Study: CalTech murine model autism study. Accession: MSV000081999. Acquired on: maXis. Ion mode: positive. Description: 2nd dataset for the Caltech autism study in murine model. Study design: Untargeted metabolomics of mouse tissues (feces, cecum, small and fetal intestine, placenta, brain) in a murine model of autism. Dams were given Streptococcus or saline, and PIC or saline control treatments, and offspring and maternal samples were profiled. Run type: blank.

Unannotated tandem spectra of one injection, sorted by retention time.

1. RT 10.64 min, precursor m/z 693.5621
124.994;39
133.088;44
140.076;67
153.056;54
166.059;37
184.072;37
217.027;36
242.076;40
282.279;61
313.277;84
314.276;48
358.283;42
436.199;45
523.452;36
536.915;57
590.467;42
602.519;36
628.384;50
690.763;36
691.456;39
691.572;44
693.568;999

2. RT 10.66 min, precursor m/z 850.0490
81.066;181
175.111;147
184.057;116
184.076;127
185.009;112
227.921;162
302.280;131
330.975;96
367.320;100
381.066;108
385.271;382
386.271;158
425.208;96
583.972;112
675.993;116
693.987;135
777.635;100
806.041;100
808.005;999
809.035;112
846.568;143
850.048;536

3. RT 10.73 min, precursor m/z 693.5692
244.068;46
281.261;44
282.271;66
299.225;44
318.741;50
318.779;59
321.290;44
327.034;48
327.132;50
353.256;52
364.725;72
439.664;48
466.291;46
523.491;46
524.467;44
551.498;79
568.313;66
598.069;52
681.975;50
691.269;50
691.459;63
693.568;999

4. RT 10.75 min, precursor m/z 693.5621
155.014;56
178.883;35
239.101;33
280.272;44
297.242;32
299.258;57
300.263;39
313.284;39
314.279;40
351.764;30
524.915;32
532.819;39
548.229;40
590.516;54
616.766;32
636.918;30
675.613;62
676.607;39
678.656;42
690.454;30
691.463;56
693.563;999

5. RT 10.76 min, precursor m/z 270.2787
85.104;884
147.113;999
188.003;845
190.000;653
268.065;845
268.252;768

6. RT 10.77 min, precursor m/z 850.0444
87.049;105
132.107;193
155.010;225
184.073;212
245.932;117
292.301;120
358.267;105
385.266;117
429.959;108
444.851;111
450.744;120
523.952;120
563.976;108
655.980;276
675.973;140
701.901;117
738.768;120
740.513;105
808.007;999
808.997;209
825.198;117
850.045;346

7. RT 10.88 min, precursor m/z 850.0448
180.084;119
184.070;220
243.022;153
247.956;134
248.914;157
299.255;138
299.921;283
385.277;198
520.301;112
531.327;123
563.967;142
664.630;127
675.975;194
684.614;142
693.546;112
693.991;130
740.754;164
807.995;999
809.002;130
827.365;119
847.573;138
850.056;310

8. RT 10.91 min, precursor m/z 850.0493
121.100;74
175.155;69
184.072;130
204.092;82
332.272;69
363.285;82
383.244;89
385.279;89
391.937;69
494.297;72
509.177;69
592.978;102
630.447;74
684.621;123
807.996;999
808.994;322
810.182;89
846.567;92
846.632;95
847.395;87
847.575;120
850.038;521

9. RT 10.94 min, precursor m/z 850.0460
115.967;95
154.985;147
184.071;138
206.822;141
210.914;102
251.035;98
262.253;151
269.038;95
292.298;154
319.945;105
339.912;105
385.286;98
543.963;128
589.524;128
601.064;102
665.630;115
676.008;157
683.629;121
808.001;999
808.998;216
846.552;170
847.535;154

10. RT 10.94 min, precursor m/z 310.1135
82.946;102
109.090;157
136.970;153
154.052;106
155.931;102
172.063;140
181.094;128
189.167;81
197.045;264
201.045;98
214.074;102
225.195;145
232.079;106
245.218;89
268.300;68
270.279;999
272.859;47
273.032;136
274.091;170
292.087;77
308.147;123

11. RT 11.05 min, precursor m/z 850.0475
128.067;130
142.019;91
184.074;153
283.021;109
359.053;88
385.272;141
385.720;82
425.083;109
446.722;91
456.779;91
511.199;100
528.128;100
534.323;115
615.442;94
665.636;156
666.640;197
684.633;177
757.889;115
808.001;999
808.999;147
846.579;103
847.676;124

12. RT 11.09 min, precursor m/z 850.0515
185.908;143
248.918;156
284.103;120
297.939;205
314.180;143
319.936;178
366.142;129
373.284;134
376.110;120
516.397;134
520.506;134
675.966;165
683.634;170
684.646;326
714.924;129
806.929;138
808.002;999
808.996;161
809.067;147
813.725;147
842.504;143
846.579;147
